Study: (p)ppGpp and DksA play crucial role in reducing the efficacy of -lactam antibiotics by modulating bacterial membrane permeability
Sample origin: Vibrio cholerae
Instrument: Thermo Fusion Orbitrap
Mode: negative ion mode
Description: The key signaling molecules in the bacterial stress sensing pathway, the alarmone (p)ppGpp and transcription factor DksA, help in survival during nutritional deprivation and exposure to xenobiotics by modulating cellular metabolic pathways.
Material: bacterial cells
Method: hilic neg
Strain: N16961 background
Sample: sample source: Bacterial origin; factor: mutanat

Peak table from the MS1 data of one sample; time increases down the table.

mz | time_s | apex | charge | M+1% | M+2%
550.8699 | 978 | 5.0e3 | - | - | -
238.8011 | 978 | 4.5e3 | - | - | -
201.0255 | 979 | 4.5e4 | - | - | -
123.0198 | 979 | 4.6e3 | - | - | -
127.0011 | 981 | 3.4e4 | - | - | -
202.9874 | 981 | 1.5e4 | - | - | -
172.1059 | 981 | 5.4e3 | - | - | -
183.1026 | 981 | 5.2e3 | - | - | -
98.9666 | 983 | 5.0e4 | - | - | -
124.0402 | 983 | 1.3e4 | - | - | -
296.9189 | 983 | 4.9e3 | - | - | -
435.2698 | 983 | 4.9e3 | - | - | -
143.0712 | 984 | 3.6e4 | 1 | 11 | -
199.1340 | 984 | 1.1e4 | - | - | -
87.0198 | 984 | 6.9e3 | - | - | -
115.0399 | 986 | 4.6e4 | - | - | -
83.0249 | 986 | 3.1e4 | - | - | -
140.0351 | 986 | 4.7e3 | - | - | -
326.1108 | 988 | 5.5e3 | - | - | -
101.0242 | 990 | 4.3e4 | - | - | -
117.0555 | 990 | 1.0e4 | - | - | -
120.9276 | 993 | 5.0e3 | - | - | -
590.8142 | 993 | 4.5e3 | - | - | -
166.9936 | 997 | 4.9e3 | - | - | -
372.8312 | 998 | 4.8e3 | - | - | -
98.9667 | 1000 | 5.1e4 | - | - | -
378.9045 | 1002 | 5.5e3 | - | - | -
114.0558 | 1002 | 4.6e3 | - | - | -
201.0255 | 1004 | 4.5e4 | - | - | -
174.9924 | 1004 | 3.5e4 | - | - | -
318.8644 | 1004 | 4.8e3 | - | - | -
133.9496 | 1004 | 4.7e3 | - | - | -
129.0556 | 1006 | 3.6e4 | - | - | -
105.0191 | 1006 | 2.7e4 | - | - | -
396.8579 | 1006 | 5.7e3 | - | - | -
312.9269 | 1006 | 5.4e3 | - | - | -
640.7201 | 1006 | 4.9e3 | - | - | -
306.8535 | 1007 | 5.2e3 | - | - | -
354.8202 | 1007 | 4.8e3 | - | - | -
604.7257 | 1007 | 4.7e3 | - | - | -
